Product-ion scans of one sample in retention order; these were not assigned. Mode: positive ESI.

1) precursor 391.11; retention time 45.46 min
113.019  7 / 148.940  100 / 166.961  25 / 260.088  4 / 260.771  8 / 279.012  38

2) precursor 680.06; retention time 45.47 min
341.096  19 / 408.859  24 / 476.039  18 / 496.906  35 / 542.820  72 / 543.749  32 / 544.829  24 / 565.220  15 / 610.811  38 / 611.856  27 / 612.804  17 / 618.602  21 / 619.452  29 / 623.219  36 / 624.248  20 / 632.885  57 / 635.692  16 / 660.590  23 / 661.415  87 / 662.377  40 / 663.351  44 / 669.857  100

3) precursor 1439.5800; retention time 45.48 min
848.764  18 / 911.424  19 / 1293.959  16 / 1307.240  26 / 1325.067  28 / 1329.386  39 / 1349.017  16 / 1371.836  16 / 1378.835  100 / 1379.729  38 / 1392.525  29 / 1401.670  28 / 1402.677  21 / 1408.183  28 / 1409.729  21 / 1411.219  25 / 1412.198  19 / 1414.125  19 / 1415.091  24 / 1419.646  19 / 1420.613  49 / 1437.860  18

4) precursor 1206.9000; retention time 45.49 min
441.148  5 / 485.141  5 / 513.052  4 / 617.272  6 / 661.275  8 / 705.172  5 / 939.579  5 / 1105.675  5 / 1106.285  7 / 1135.000  5 / 1145.215  6 / 1148.161  10 / 1153.271  4 / 1155.558  5 / 1160.626  9 / 1164.239  5 / 1171.654  12 / 1179.466  7 / 1187.564  6 / 1188.590  13 / 1189.393  100 / 1190.471  29

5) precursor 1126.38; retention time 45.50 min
809.794  30 / 927.671  23 / 986.290  22 / 1032.944  24 / 1055.821  22 / 1058.535  26 / 1078.088  24 / 1080.955  30 / 1081.832  31 / 1082.788  24 / 1084.871  26 / 1089.936  21 / 1091.280  19 / 1093.425  27 / 1096.694  27 / 1098.459  30 / 1100.159  23 / 1106.868  36 / 1107.691  100 / 1108.534  62 / 1109.466  24 / 1110.641  24

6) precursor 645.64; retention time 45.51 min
199.139  9 / 221.083  25 / 265.203  14 / 309.135  9 / 313.202  12 / 319.700  14 / 341.808  20 / 357.171  17 / 363.780  29 / 385.651  24 / 480.449  8 / 508.741  7 / 516.325  13 / 524.887  100 / 577.027  10 / 583.647  8 / 592.970  20 / 614.947  26 / 626.979  11 / 627.701  16 / 628.589  17 / 636.817  16

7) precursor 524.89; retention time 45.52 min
177.010  20 / 199.193  19 / 221.078  92 / 222.280  12 / 239.207  19 / 243.200  44 / 265.034  31 / 283.066  26 / 287.176  9 / 317.657  9 / 397.171  25 / 419.126  15 / 428.033  16 / 441.229  12 / 472.391  42 / 480.969  30 / 494.132  42 / 495.213  22 / 502.712  66 / 507.309  31 / 508.334  18 / 516.311  100

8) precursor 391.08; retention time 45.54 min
113.041  7 / 148.941  100 / 166.924  25 / 279.011  37

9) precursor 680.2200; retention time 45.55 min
542.764  9 / 544.754  5 / 607.422  4 / 610.750  4 / 611.961  5 / 612.739  7 / 623.087  6 / 633.853  4 / 661.464  11 / 662.793  31 / 663.407  100 / 670.090  18

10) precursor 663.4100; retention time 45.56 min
209.126  4 / 393.068  7 / 551.345  37 / 606.709  11 / 607.356  100 / 626.012  14 / 645.461  5 / 653.888  6

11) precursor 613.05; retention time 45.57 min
221.072  10 / 229.743  6 / 265.226  6 / 266.854  5 / 282.134  7 / 291.141  11 / 317.371  9 / 330.746  8 / 335.094  5 / 352.678  16 / 355.029  36 / 356.098  37 / 357.037  71 / 358.085  13 / 375.373  4 / 397.230  4 / 540.925  82 / 541.817  12 / 559.652  5 / 581.893  11 / 595.037  12 / 603.838  100

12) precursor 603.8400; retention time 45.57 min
221.093  6 / 291.122  17 / 308.715  7 / 330.678  15 / 352.680  17 / 361.196  5 / 396.775  6 / 418.718  4 / 441.116  4 / 462.916  5 / 540.747  100 / 541.413  9 / 559.684  11

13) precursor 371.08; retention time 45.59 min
133.040  100 / 175.016  5 / 177.068  52 / 195.010  11 / 211.098  8 / 221.121  12 / 265.139  19 / 283.041  39 / 309.296  18 / 327.185  18 / 329.096  15 / 353.068  33

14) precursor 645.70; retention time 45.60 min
177.080  8 / 221.117  23 / 265.094  11 / 313.097  16 / 319.699  15 / 341.693  22 / 342.343  9 / 357.144  21 / 363.767  29 / 385.768  20 / 407.671  21 / 516.393  18 / 517.666  8 / 524.908  100 / 568.356  8 / 576.943  9 / 592.917  21 / 598.905  9 / 614.957  21 / 626.997  12 / 628.130  26 / 636.775  16

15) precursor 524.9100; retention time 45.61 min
177.061  13 / 199.042  27 / 208.001  8 / 221.193  45 / 243.266  27 / 251.312  10 / 265.039  32 / 265.840  7 / 309.012  13 / 338.881  9 / 353.001  10 / 375.202  13 / 397.056  11 / 448.686  7 / 458.718  8 / 463.154  17 / 471.511  16 / 472.707  8 / 481.218  11 / 502.995  18 / 507.309  12 / 516.273  100

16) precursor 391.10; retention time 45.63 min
113.038  6 / 148.932  100 / 166.951  26 / 278.954  36 / 372.009  5

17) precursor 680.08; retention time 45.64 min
308.940  18 / 388.318  16 / 409.018  13 / 496.951  21 / 542.829  41 / 544.891  11 / 564.762  15 / 567.252  20 / 606.977  16 / 610.650  17 / 611.737  18 / 619.251  24 / 623.028  46 / 624.187  15 / 625.683  13 / 632.834  22 / 652.518  11 / 661.183  68 / 662.010  27 / 663.065  32 / 663.757  11 / 669.948  100

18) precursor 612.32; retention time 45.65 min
221.060  15 / 267.019  12 / 267.941  7 / 268.913  7 / 273.697  11 / 281.000  7 / 282.121  8 / 291.206  11 / 317.280  9 / 335.209  6 / 355.010  73 / 356.036  100 / 357.054  52 / 358.134  13 / 372.146  5 / 476.415  5 / 518.846  6 / 540.879  85 / 559.619  8 / 582.049  9 / 595.123  6 / 603.767  10

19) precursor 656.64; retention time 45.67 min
221.056  18 / 265.126  10 / 291.199  20 / 295.751  21 / 311.342  8 / 330.689  17 / 335.110  8 / 353.278  9 / 383.277  10 / 411.391  8 / 439.325  11 / 441.128  8 / 458.253  11 / 584.878  100 / 604.001  15 / 608.331  9 / 625.832  18 / 635.216  10 / 637.037  10 / 638.312  26 / 639.279  27 / 647.899  13

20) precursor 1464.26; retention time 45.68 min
1222.264  44 / 1258.901  42 / 1289.422  41 / 1297.191  43 / 1365.006  43 / 1365.712  43 / 1368.180  73 / 1389.021  51 / 1393.620  100 / 1404.373  75 / 1414.906  61 / 1417.908  53 / 1431.286  48 / 1432.074  77 / 1434.655  74 / 1435.720  51 / 1438.257  86 / 1439.527  83 / 1440.731  77 / 1444.642  74 / 1445.843  92 / 1455.462  48

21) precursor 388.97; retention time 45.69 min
158.927  8 / 272.891  6 / 273.848  7 / 274.916  6 / 319.883  55 / 320.882  23 / 328.070  5 / 371.083  100

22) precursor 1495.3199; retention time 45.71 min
1357.692  9 / 1402.262  8 / 1418.959  8 / 1419.850  13 / 1421.088  100 / 1425.069  10 / 1426.739  54 / 1427.631  9 / 1428.524  13 / 1434.006  10 / 1443.748  17 / 1448.245  12 / 1452.171  21 / 1453.645  19 / 1459.151  10 / 1459.844  19 / 1460.542  9 / 1463.670  32 / 1466.686  9 / 1468.164  17 / 1469.083  8 / 1476.873  12

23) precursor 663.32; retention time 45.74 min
221.066  13 / 249.153  7 / 306.248  25 / 310.350  8 / 366.393  7 / 381.099  20 / 396.955  27 / 399.366  8 / 459.304  14 / 468.426  11 / 526.967  17 / 536.955  10 / 550.554  6 / 551.299  47 / 590.224  8 / 602.551  8 / 603.234  6 / 606.797  60 / 607.417  100 / 644.386  46 / 649.851  14

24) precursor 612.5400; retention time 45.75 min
221.021  14 / 267.041  11 / 268.068  7 / 281.081  6 / 282.034  6 / 291.165  16 / 308.830  9 / 317.361  8 / 330.657  18 / 335.113  6 / 352.818  13 / 355.024  75 / 356.032  100 / 357.107  51 / 358.108  14 / 371.058  8 / 476.756  5 / 540.870  95 / 559.854  9 / 582.328  5 / 595.133  6 / 603.754  29

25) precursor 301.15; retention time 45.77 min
170.917  77 / 189.005  100 / 190.064  14

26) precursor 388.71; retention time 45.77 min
252.033  6 / 252.956  5 / 273.065  7 / 273.980  5 / 319.914  56 / 320.862  17 / 328.143  5 / 329.213  7 / 369.970  5 / 371.179  100

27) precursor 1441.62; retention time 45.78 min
1229.429  32 / 1327.650  38 / 1342.735  42 / 1349.989  57 / 1353.751  59 / 1357.337  100 / 1359.752  74 / 1362.812  63 / 1368.227  32 / 1374.385  48 / 1381.975  39 / 1383.468  40 / 1393.286  31 / 1394.585  26 / 1396.778  73 / 1406.082  25 / 1410.195  54 / 1411.815  59 / 1413.704  41 / 1417.039  81 / 1421.606  74 / 1422.951  40

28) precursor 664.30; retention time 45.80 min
551.250  11 / 552.250  35 / 607.233  19 / 608.280  100

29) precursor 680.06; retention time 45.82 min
374.869  5 / 388.244  6 / 432.145  9 / 441.132  8 / 496.921  6 / 542.888  15 / 567.075  7 / 606.856  10 / 610.852  14 / 611.873  6 / 623.231  19 / 632.827  11 / 633.942  5 / 634.751  6 / 647.604  5 / 649.549  6 / 660.742  20 / 661.517  29 / 662.481  13 / 663.400  17 / 669.935  100 / 670.898  10

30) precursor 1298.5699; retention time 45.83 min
947.397  25 / 1192.138  17 / 1223.198  25 / 1227.705  21 / 1229.319  18 / 1237.226  17 / 1247.017  27 / 1253.761  31 / 1254.478  18 / 1256.959  22 / 1261.374  59 / 1263.102  25 / 1266.979  21 / 1268.211  24 / 1270.609  25 / 1271.608  32 / 1273.446  39 / 1275.029  18 / 1278.062  33 / 1279.692  100 / 1281.878  32 / 1283.970  16

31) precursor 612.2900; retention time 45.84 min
177.045  6 / 221.079  12 / 266.902  12 / 267.915  11 / 281.009  7 / 282.077  6 / 291.232  16 / 317.364  9 / 335.096  6 / 352.730  18 / 355.096  64 / 356.091  85 / 357.060  44 / 358.138  8 / 372.157  6 / 374.755  13 / 396.710  7 / 540.855  100 / 559.948  12 / 581.977  15 / 595.380  7 / 603.761  10

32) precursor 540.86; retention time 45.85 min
165.067  42 / 173.032  13 / 177.005  35 / 209.033  60 / 216.921  14 / 221.229  89 / 243.196  28 / 270.782  13 / 273.713  26 / 279.162  30 / 309.269  16 / 311.667  42 / 333.373  34 / 353.161  31 / 376.279  30 / 385.349  19 / 397.294  15 / 405.387  20 / 429.321  34 / 472.925  24 / 497.150  42 / 518.762  100

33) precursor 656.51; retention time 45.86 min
221.011  16 / 265.119  13 / 291.234  32 / 309.236  12 / 317.269  21 / 335.080  12 / 352.790  35 / 374.670  24 / 396.680  18 / 418.885  12 / 439.436  19 / 493.715  14 / 502.562  13 / 518.878  16 / 584.930  100 / 603.812  25 / 611.284  16 / 625.603  20 / 626.339  14 / 637.345  27 / 638.295  44 / 639.415  19

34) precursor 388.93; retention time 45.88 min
195.020  4 / 319.918  14 / 320.929  15 / 371.077  100 / 372.223  5

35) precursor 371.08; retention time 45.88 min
133.033  38 / 177.020  53 / 195.053  28 / 221.170  7 / 237.136  4 / 265.253  6 / 283.208  10 / 294.961  8 / 310.998  27 / 315.153  8 / 327.197  15 / 329.021  100 / 353.076  22

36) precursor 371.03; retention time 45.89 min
194.906  38 / 268.895  8 / 294.981  10 / 310.908  34 / 314.189  6 / 325.274  5 / 328.952  100 / 329.995  5 / 353.029  27

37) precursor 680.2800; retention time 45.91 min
626.827  5 / 661.393  7 / 662.767  17 / 663.381  100 / 669.976  13

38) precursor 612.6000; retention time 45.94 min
177.100  7 / 221.100  15 / 266.991  13 / 268.080  8 / 280.996  8 / 282.153  8 / 291.219  18 / 308.885  9 / 352.832  17 / 355.021  73 / 356.041  88 / 357.062  50 / 358.136  11 / 375.315  8 / 397.225  9 / 418.844  9 / 540.778  100 / 541.455  46 / 560.019  15 / 581.919  20 / 595.320  13 / 603.800  50

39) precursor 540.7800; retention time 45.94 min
155.157  14 / 165.114  21 / 175.131  10 / 193.125  10 / 199.072  12 / 199.786  9 / 208.997  33 / 221.166  100 / 265.239  29 / 294.825  9 / 297.100  10 / 300.170  9 / 333.754  15 / 344.227  9 / 353.331  9 / 359.048  29 / 385.163  9 / 397.353  16 / 429.108  17 / 473.518  12 / 496.942  22 / 518.801  51

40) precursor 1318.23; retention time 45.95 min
1090.691  19 / 1160.043  19 / 1161.733  14 / 1210.008  19 / 1249.593  100 / 1253.901  18 / 1254.645  27 / 1263.395  14 / 1270.354  46 / 1271.919  21 / 1282.158  26 / 1284.802  18 / 1287.994  49 / 1291.072  30 / 1293.092  64 / 1296.219  16 / 1298.868  21 / 1299.734  67 / 1300.670  40 / 1302.937  15 / 1306.979  16 / 1307.602  14

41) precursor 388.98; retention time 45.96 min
272.877  6 / 296.266  7 / 319.932  35 / 320.872  23 / 328.079  4 / 329.165  6 / 371.093  100 / 372.272  5

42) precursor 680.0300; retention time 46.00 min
220.988  8 / 291.099  7 / 413.346  7 / 432.324  6 / 476.315  7 / 542.813  19 / 544.975  8 / 572.914  11 / 607.013  20 / 607.833  9 / 610.869  13 / 619.325  10 / 623.352  14 / 632.749  10 / 634.019  9 / 648.253  7 / 652.443  9 / 660.804  24 / 661.635  18 / 662.518  14 / 663.382  8 / 669.983  100

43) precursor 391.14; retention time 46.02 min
112.912  7 / 148.963  100 / 166.925  27 / 279.061  37 / 371.989  5

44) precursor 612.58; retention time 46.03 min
177.141  4 / 221.005  12 / 267.048  10 / 282.068  7 / 291.177  12 / 308.835  7 / 317.339  11 / 335.111  5 / 355.023  51 / 356.032  61 / 357.075  35 / 358.097  8 / 396.696  11 / 540.893  100 / 541.968  4 / 559.959  12 / 564.299  5 / 581.902  13 / 595.060  7 / 603.818  37

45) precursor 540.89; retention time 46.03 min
163.139  20 / 165.052  48 / 177.027  24 / 208.846  40 / 217.135  17 / 221.182  100 / 242.987  40 / 245.725  22 / 250.740  15 / 265.179  43 / 267.713  85 / 273.264  28 / 273.872  15 / 376.433  24 / 393.301  13 / 419.981  17 / 429.096  24 / 441.097  18 / 447.322  13 / 472.983  29 / 496.664  43 / 518.784  66

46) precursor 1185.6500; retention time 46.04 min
795.560  35 / 902.206  32 / 955.399  35 / 1076.303  35 / 1081.906  61 / 1124.329  32 / 1126.305  33 / 1132.487  32 / 1137.634  33 / 1138.674  69 / 1149.354  56 / 1150.296  39 / 1155.144  45 / 1157.236  85 / 1158.591  72 / 1160.449  35 / 1161.557  67 / 1162.310  70 / 1166.342  59 / 1167.301  100 / 1172.358  55 / 1174.744  31

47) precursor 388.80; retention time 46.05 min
158.918  7 / 252.979  5 / 274.994  10 / 296.290  6 / 319.882  38 / 320.912  18 / 322.051  4 / 328.081  5 / 329.236  5 / 370.148  5 / 371.138  100

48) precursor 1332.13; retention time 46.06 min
1182.059  35 / 1209.979  38 / 1219.209  41 / 1225.603  42 / 1273.373  52 / 1277.053  44 / 1279.065  39 / 1283.224  52 / 1285.736  84 / 1287.720  58 / 1288.967  93 / 1297.179  54 / 1298.050  35 / 1302.014  49 / 1304.056  60 / 1304.717  62 / 1307.442  48 / 1308.257  98 / 1310.994  88 / 1312.651  100 / 1313.763  73 / 1314.769  52

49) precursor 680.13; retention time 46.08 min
221.120  6 / 291.125  6 / 308.729  6 / 352.988  12 / 494.167  5 / 496.877  5 / 542.827  9 / 543.948  6 / 564.314  6 / 606.764  10 / 608.348  6 / 623.143  6 / 625.766  5 / 639.444  5 / 647.682  6 / 648.888  7 / 652.556  7 / 660.736  14 / 661.499  27 / 662.298  17 / 663.310  18 / 670.052  100

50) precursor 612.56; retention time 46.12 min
177.021  5 / 221.044  14 / 267.041  10 / 268.001  9 / 281.128  6 / 282.139  7 / 291.134  18 / 335.244  5 / 352.798  15 / 355.076  51 / 356.061  73 / 357.043  38 / 358.092  7 / 374.743  16 / 397.180  5 / 496.976  4 / 540.911  100 / 559.975  13 / 581.922  11 / 595.422  7 / 603.811  23

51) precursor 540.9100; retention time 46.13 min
165.027  49 / 173.073  21 / 199.221  38 / 209.185  28 / 221.163  100 / 234.935  29 / 238.272  18 / 243.093  20 / 253.287  21 / 264.184  21 / 279.163  12 / 282.187  13 / 308.956  32 / 311.949  50 / 333.755  60 / 429.086  29 / 471.518  29 / 473.146  27 / 484.987  17 / 488.221  16 / 497.111  76 / 519.458  22

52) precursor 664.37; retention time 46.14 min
551.278  16 / 552.236  34 / 607.309  29 / 608.385  100

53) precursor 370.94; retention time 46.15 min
116.884  4 / 194.963  38 / 268.865  10 / 294.926  13 / 310.914  33 / 314.142  5 / 324.314  14 / 328.947  100 / 329.958  5 / 353.022  27

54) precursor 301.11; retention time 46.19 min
171.022  100 / 172.079  10 / 188.992  96 / 189.934  11

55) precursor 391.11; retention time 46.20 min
113.003  7 / 148.950  100 / 166.882  27 / 278.979  36 / 371.988  7

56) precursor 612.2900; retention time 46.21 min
221.095  11 / 267.050  12 / 268.008  8 / 269.000  5 / 273.337  12 / 282.057  6 / 283.173  4 / 291.182  14 / 295.686  4 / 330.755  10 / 335.192  5 / 353.275  4 / 355.020  71 / 356.013  73 / 356.990  44 / 358.073  7 / 540.901  100 / 559.726  9 / 564.279  4 / 581.949  12 / 595.013  9 / 603.742  13

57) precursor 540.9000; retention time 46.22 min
165.070  22 / 176.968  28 / 209.027  50 / 211.267  20 / 217.162  11 / 221.224  34 / 235.140  13 / 237.004  10 / 271.186  10 / 295.739  19 / 309.124  51 / 312.114  28 / 318.133  21 / 352.883  32 / 355.715  11 / 396.972  25 / 428.763  35 / 473.204  47 / 497.032  20 / 508.160  12 / 518.745  100 / 532.020  20

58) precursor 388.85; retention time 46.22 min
274.033  4 / 319.853  21 / 320.921  14 / 328.079  5 / 370.062  4 / 371.219  100 / 372.231  5

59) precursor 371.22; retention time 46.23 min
120.093  9 / 133.055  95 / 175.073  18 / 177.005  100 / 195.074  10 / 209.113  8 / 221.120  27 / 239.140  19 / 242.155  11 / 257.038  11 / 263.221  7 / 265.184  27 / 283.239  16 / 311.213  11 / 315.176  8 / 327.281  90 / 329.099  11 / 334.159  8 / 335.076  10 / 342.970  7 / 352.099  14 / 353.062  48

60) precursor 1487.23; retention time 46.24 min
1375.535  37 / 1402.501  79 / 1403.994  82 / 1410.902  22 / 1414.553  77 / 1419.807  39 / 1422.573  29 / 1424.730  27 / 1427.759  67 / 1431.475  20 / 1436.542  34 / 1446.505  21 / 1448.994  44 / 1451.420  100 / 1452.061  43 / 1453.780  75 / 1456.376  27 / 1457.199  21 / 1461.821  25 / 1465.579  29 / 1467.193  30 / 1469.215  39

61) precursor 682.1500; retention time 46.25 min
546.967  11 / 627.000  5 / 663.377  33 / 664.381  100

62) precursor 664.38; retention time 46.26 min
551.273  21 / 552.271  33 / 607.331  41 / 608.293  100

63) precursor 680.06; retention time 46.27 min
291.346  7 / 292.241  5 / 309.010  5 / 317.239  7 / 432.330  4 / 476.306  6 / 496.788  4 / 542.800  9 / 543.838  5 / 564.401  4 / 606.763  13 / 607.599  9 / 610.670  5 / 623.098  11 / 626.143  7 / 632.883  8 / 660.543  9 / 661.356  25 / 662.315  8 / 663.251  4 / 669.934  100 / 670.842  4

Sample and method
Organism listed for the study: Uncultured marine microbial community
Instrument: LTQ
Material: marine particulate organic matter
Setting: water column depth 140 m
Extract: intact polar lipids
Method: positive ionization, LTQ
Project: Intact Polar Lipids from Marine Particulate Org Surface
